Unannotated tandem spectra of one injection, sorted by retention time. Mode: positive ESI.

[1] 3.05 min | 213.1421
peaks = {213.1420: 100, 145.0429: 28, 195.1315: 17, 129.0482: 16, 197.1107: 8, 179.1003: 6, 131.0274: 5, 84.9603: 4, 113.0168: 2, 147.0224: 2, 143.9972: 1, 125.9866: 1, 148.9679: 1, 88.0762: 1, 88.9531: 1, 162.9928: 1}

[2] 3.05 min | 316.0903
peaks = {293.0742: 100, 316.0903: 25, 275.0634: 17, 148.9773: 13, 208.9805: 8, 222.9959: 5, 224.9749: 4, 130.9668: 3}

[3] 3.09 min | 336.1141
peaks = {290.0818: 100, 313.0977: 98, 196.9903: 61, 187.9774: 33, 211.0063: 24, 201.9935: 22, 215.0009: 17, 90.9773: 15, 295.0880: 9, 158.9647: 8, 268.1007: 8, 216.0092: 7, 132.9595: 7, 182.9754: 6, 228.9804: 6, 272.0707: 6, 290.0493: 5, 238.0313: 5, 229.0171: 4, 96.9385: 4, 114.9489: 4, 296.0821: 4, 247.0670: 4, 266.0479: 4, 224.0507: 4, 102.9492: 3, 183.9831: 3, 155.9751: 3, 226.9512: 3, 254.0651: 3, 225.0226: 3}

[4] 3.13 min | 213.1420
peaks = {213.1419: 100, 145.0429: 28, 195.1314: 18, 129.0481: 17, 197.1105: 10, 179.1000: 6, 131.0273: 4, 147.0222: 2, 113.0169: 2, 84.9604: 1, 95.0165: 1}

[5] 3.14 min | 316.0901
peaks = {293.0742: 100, 316.0901: 27, 275.0635: 16, 148.9772: 15, 208.9805: 8, 222.9960: 6, 224.9753: 5}

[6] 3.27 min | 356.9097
peaks = {90.9773: 100, 220.9347: 80, 288.9221: 33}

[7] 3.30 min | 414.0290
peaks = {373.0029: 100, 327.0515: 55, 391.0134: 52, 309.0405: 33, 204.1132: 10, 172.0870: 8, 414.0291: 8, 252.0195: 7, 235.0013: 6, 350.0665: 3, 312.0271: 3}

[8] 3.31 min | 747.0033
peaks = {590.9850: 100, 527.0226: 91, 494.9970: 39, 355.0456: 18, 204.0898: 17, 496.0016: 12, 525.0130: 12, 341.9431: 12, 526.0126: 11, 470.0007: 9, 512.0018: 7, 468.9921: 6, 435.9774: 6, 474.9786: 6, 156.0121: 5, 510.9969: 5, 91.9255: 5, 492.9945: 5, 279.0128: 5, 494.0039: 5, 108.0447: 4, 202.2536: 4, 132.9089: 4, 127.8409: 4}

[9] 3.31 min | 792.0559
peaks = {590.9851: 100, 527.0228: 62, 494.9974: 40, 496.0069: 14, 525.0124: 14, 526.0117: 8, 204.0898: 8, 341.9437: 6, 469.9993: 6, 371.9530: 6, 746.9971: 6, 588.9915: 5, 468.9957: 5, 510.9900: 5, 524.0217: 4, 589.9850: 4, 412.9809: 4, 494.0012: 4, 591.9922: 3, 387.9500: 3, 408.9809: 3, 327.0514: 3, 204.0738: 3}

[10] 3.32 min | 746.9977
peaks = {590.9861: 100, 527.0233: 69, 494.9933: 31, 341.9436: 13, 355.0447: 12, 204.0903: 12, 525.0108: 11, 526.0134: 9, 496.0029: 7, 91.9253: 7, 312.1162: 6, 468.9923: 6, 411.9715: 5, 353.3940: 5, 85.0275: 5}

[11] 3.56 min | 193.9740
peaks = {171.0380: 100, 153.0273: 97, 111.9688: 78, 108.9615: 51, 170.9734: 39, 129.9792: 30, 169.0220: 25, 135.0441: 24, 141.9705: 22, 152.9501: 19, 130.0169: 18, 170.9600: 17, 107.9602: 14, 142.9783: 12, 151.0117: 12, 82.9338: 8, 181.0334: 8, 147.9572: 5, 87.0921: 4, 88.9531: 4, 156.9572: 3, 153.0905: 3, 112.0066: 3}

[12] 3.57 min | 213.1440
peaks = {213.1431: 100, 145.0429: 21, 195.1310: 14, 129.0481: 13, 84.9604: 9, 197.1110: 7, 148.9683: 5, 88.0764: 4, 130.9585: 3, 143.9969: 3, 131.0275: 3, 179.0994: 3, 162.9926: 3, 88.9531: 3, 125.9865: 2, 147.0217: 2, 171.9427: 1, 113.0168: 1, 195.1016: 1, 109.1017: 1, 153.0905: 1, 149.0961: 1, 102.9706: 1, 137.0962: 1, 121.1015: 1, 177.0923: 1, 139.0754: 1, 148.9272: 1, 121.9578: 1, 83.0861: 1, 127.9534: 1, 167.1062: 1, 81.0706: 1, 95.0861: 1, 107.0859: 1}

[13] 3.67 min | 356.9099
peaks = {90.9772: 100, 220.9346: 88, 288.9220: 41}

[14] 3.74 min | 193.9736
peaks = {171.0379: 100, 153.0273: 79, 111.9687: 69, 108.9614: 62, 170.9734: 40, 129.9791: 32, 141.9706: 28, 152.9497: 20, 170.9594: 20, 130.0167: 17, 169.0222: 16, 135.0443: 15, 142.9784: 15, 107.9604: 13, 82.9337: 10, 151.0117: 8, 181.0335: 8, 87.0923: 7, 152.9951: 5, 156.9574: 4, 112.0069: 4, 102.0228: 4, 169.9598: 4, 147.9568: 3}

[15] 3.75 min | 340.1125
peaks = {340.1127: 100, 276.1749: 52, 338.0965: 11, 84.0815: 3, 296.1252: 2, 231.1169: 2}

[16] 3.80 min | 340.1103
peaks = {340.1123: 100, 276.1748: 60, 338.0964: 13, 84.0814: 3}

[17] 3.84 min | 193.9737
peaks = {171.0380: 100, 111.9687: 89, 153.0273: 81, 108.9615: 55, 170.9734: 40, 129.9791: 31, 130.0168: 22, 135.0444: 21, 169.0225: 21, 141.9706: 18, 170.9596: 18, 152.9507: 16, 107.9603: 15, 142.9786: 15, 151.0120: 10, 181.0336: 10, 87.0923: 7, 82.9339: 6, 152.9949: 5, 148.0273: 4, 125.9646: 4, 156.9578: 4, 147.9568: 3, 88.9529: 3, 152.9620: 3, 102.0224: 3, 153.0540: 3}

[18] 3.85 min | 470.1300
peaks = {470.1320: 100, 323.1387: 46, 291.1490: 44, 292.1573: 18, 324.1468: 16, 202.1235: 7, 307.1452: 6, 188.1076: 4, 462.3689: 2, 98.9350: 2, 334.8311: 2}

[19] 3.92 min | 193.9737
peaks = {171.0379: 100, 111.9687: 94, 153.0273: 87, 108.9615: 56, 129.9790: 35, 170.9734: 35, 135.0443: 25, 141.9708: 24, 130.0171: 22, 152.9496: 22, 170.9593: 20, 169.0224: 18, 107.9603: 17, 142.9783: 12, 82.9339: 9, 151.0118: 9, 181.0337: 8, 147.9572: 5, 87.0922: 4, 88.9530: 4, 148.0282: 4, 152.9947: 4, 149.0603: 3, 118.9542: 3, 125.9640: 3, 151.9498: 3}

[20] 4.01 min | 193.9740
peaks = {111.9688: 100, 171.0379: 95, 153.0272: 88, 108.9615: 61, 170.9733: 43, 129.9792: 41, 135.0444: 29, 130.0172: 21, 152.9505: 20, 141.9705: 20, 170.9594: 19, 169.0230: 18, 107.9604: 16, 151.0118: 11, 82.9339: 10, 142.9784: 10, 87.0923: 8, 152.9951: 7, 88.9530: 7, 181.0335: 6, 156.9577: 4, 112.0065: 3, 136.9954: 3}

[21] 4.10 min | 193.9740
peaks = {111.9688: 100, 171.0379: 87, 153.0273: 85, 108.9614: 57, 129.9791: 40, 170.9735: 40, 135.0442: 28, 141.9705: 22, 170.9595: 21, 152.9491: 19, 169.0228: 17, 130.0169: 16, 107.9604: 13, 142.9786: 13, 151.0118: 10, 181.0336: 10, 82.9339: 7, 87.0923: 6, 152.9945: 6, 118.9547: 5, 125.9639: 5, 156.9576: 5, 153.0907: 4, 169.9598: 3, 88.9528: 3, 149.0604: 3}

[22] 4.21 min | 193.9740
peaks = {111.9688: 100, 171.0380: 96, 153.0275: 79, 108.9615: 62, 129.9792: 39, 170.9734: 32, 135.0441: 26, 170.9593: 24, 141.9704: 20, 152.9509: 19, 130.0168: 18, 107.9603: 16, 169.0225: 15, 151.0118: 11, 142.9786: 11, 181.0338: 9, 152.9950: 8, 82.9338: 6, 153.0907: 5, 88.9529: 5, 87.0922: 4, 147.9567: 4, 148.0281: 4, 102.0218: 3, 156.9571: 3, 188.0832: 3, 169.9595: 3, 101.9401: 3}

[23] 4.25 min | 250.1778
peaks = {250.1778: 100, 203.8970: 15, 226.9223: 10, 226.9547: 7, 208.9441: 7, 224.9267: 6, 84.9604: 4, 185.8863: 3, 152.0695: 2, 203.9380: 2, 164.1214: 2, 217.1144: 2, 209.1168: 2, 100.0619: 2}

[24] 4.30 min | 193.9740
peaks = {111.9688: 100, 171.0379: 77, 153.0273: 61, 108.9613: 55, 129.9792: 37, 170.9732: 35, 135.0441: 21, 130.0169: 19, 170.9595: 19, 152.9507: 19, 141.9703: 17, 169.0226: 16, 107.9603: 16, 142.9780: 12, 82.9339: 9, 87.0925: 6, 151.0120: 5, 148.0274: 5, 156.9579: 5, 152.9947: 5, 153.0914: 4, 181.0338: 4, 88.9529: 3, 149.0591: 3, 151.9495: 3}

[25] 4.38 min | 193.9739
peaks = {111.9688: 100, 171.0380: 77, 153.0273: 67, 108.9614: 51, 129.9790: 40, 135.0442: 35, 170.9735: 34, 170.9595: 21, 107.9605: 19, 130.0170: 19, 141.9702: 16, 152.9499: 16, 169.0226: 16, 142.9776: 12, 151.0118: 10, 152.9944: 7, 181.0337: 6, 82.9338: 6, 87.0922: 6, 88.9528: 5, 155.9749: 3, 169.9603: 3}

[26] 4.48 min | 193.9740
peaks = {111.9688: 100, 171.0379: 60, 153.0273: 52, 108.9616: 44, 129.9795: 32, 170.9740: 27, 135.0444: 21, 141.9706: 20, 152.9504: 20, 170.9602: 17, 130.0169: 15, 107.9605: 13, 169.0226: 10, 142.9790: 9, 181.0347: 8, 152.9956: 7, 151.0122: 6, 82.9341: 6, 153.0914: 5, 148.0276: 5, 87.0926: 4, 88.9530: 4, 118.9549: 3}

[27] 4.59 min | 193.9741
peaks = {111.9688: 100, 108.9614: 61, 171.0381: 56, 153.0273: 53, 129.9791: 43, 170.9734: 32, 135.0445: 31, 130.0171: 23, 152.9505: 21, 141.9705: 17, 170.9598: 17, 169.0226: 14, 107.9601: 14, 142.9785: 11, 152.9952: 8, 82.9340: 7, 151.0115: 7, 88.9529: 5, 153.0917: 5, 156.9574: 4, 87.0923: 4, 193.9762: 4, 181.0333: 3, 147.9569: 3}

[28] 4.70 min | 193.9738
peaks = {111.9687: 100, 108.9615: 50, 171.0378: 49, 153.0274: 47, 129.9791: 36, 135.0442: 22, 170.9601: 21, 170.9739: 21, 130.0168: 18, 141.9705: 18, 152.9500: 17, 107.9603: 15, 142.9785: 12, 169.0233: 11, 82.9340: 8, 152.9955: 7, 151.0120: 5, 112.0070: 4, 88.9535: 4, 125.9647: 3, 193.9754: 3, 153.0917: 3, 149.0611: 3}

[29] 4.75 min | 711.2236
peaks = {398.0913: 100, 416.1017: 22, 316.0857: 14, 370.0599: 6, 334.0965: 3, 298.0750: 3, 439.1178: 3}

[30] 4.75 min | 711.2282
peaks = {398.0913: 100, 416.1017: 23, 316.0857: 13, 370.0598: 6, 334.0963: 3, 439.1176: 3}

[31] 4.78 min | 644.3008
peaks = {268.0969: 100, 286.1075: 33, 314.1388: 31}

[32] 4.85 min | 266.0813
peaks = {266.0813: 100, 210.0915: 35, 182.0960: 11, 90.9770: 4, 209.0832: 3, 238.0862: 3, 219.8558: 3, 148.9772: 3, 243.0321: 3, 242.8721: 3, 224.9812: 3, 224.9376: 3, 251.7717: 2, 82.9599: 1}

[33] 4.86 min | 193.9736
peaks = {111.9688: 100, 108.9615: 61, 129.9792: 44, 171.0379: 43, 153.0272: 35, 135.0445: 29, 130.0167: 18, 152.9515: 17, 170.9734: 16, 107.9602: 14, 170.9601: 12, 141.9706: 11, 169.0225: 9, 152.9949: 8, 151.0117: 5, 82.9339: 5, 88.9528: 5, 153.0917: 4, 142.9784: 4, 102.0224: 3, 151.9497: 3}

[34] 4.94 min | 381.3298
peaks = {381.3297: 100, 145.0430: 17, 129.0481: 12, 363.3185: 6, 365.2994: 3, 347.2871: 3, 131.0271: 2, 90.9772: 1, 313.3375: 1, 113.0164: 1, 253.2341: 1, 236.0172: 1, 147.0223: 1, 229.2271: 1, 117.0740: 1}

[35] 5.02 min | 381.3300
peaks = {381.3300: 100, 145.0429: 17, 129.0482: 13, 363.3191: 6, 365.2976: 4, 131.0275: 3, 347.2879: 2, 113.0168: 1, 313.3531: 1, 340.1542: 1, 77.0060: 1, 147.0216: 1, 313.3220: 1, 95.0357: 1, 90.9771: 1, 158.8511: 1}

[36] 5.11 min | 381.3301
peaks = {381.3297: 100, 145.0429: 15, 129.0481: 10, 363.3187: 7, 365.2967: 4, 347.2874: 2, 131.0275: 2, 147.0222: 1, 113.0171: 1, 77.0061: 1, 313.3588: 1, 95.0164: 1, 313.3282: 1, 345.2754: 1}

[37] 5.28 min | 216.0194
peaks = {193.0035: 100, 216.0195: 18, 162.9930: 7, 148.9772: 5, 151.9394: 5, 150.9754: 3, 160.9770: 3}

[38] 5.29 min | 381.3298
peaks = {381.3298: 100, 145.0429: 15, 129.0481: 11, 363.3191: 6, 365.2981: 4, 131.0275: 2, 347.2874: 2, 147.0220: 1, 113.0171: 1, 345.2731: 1}

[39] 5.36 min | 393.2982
peaks = {393.2995: 100, 149.0235: 4, 352.1164: 4, 89.0604: 4, 313.3300: 4, 149.1116: 3, 105.9181: 2}

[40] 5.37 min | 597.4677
peaks = {507.4162: 100, 597.4657: 38, 581.4342: 11, 343.1669: 8, 511.3585: 4, 209.0491: 3}

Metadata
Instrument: Q Exactive
Study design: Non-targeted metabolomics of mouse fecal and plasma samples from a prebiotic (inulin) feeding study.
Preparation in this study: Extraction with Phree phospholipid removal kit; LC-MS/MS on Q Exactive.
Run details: run type: pooled QC
Study: Plasma and Fecal Samples
MassIVE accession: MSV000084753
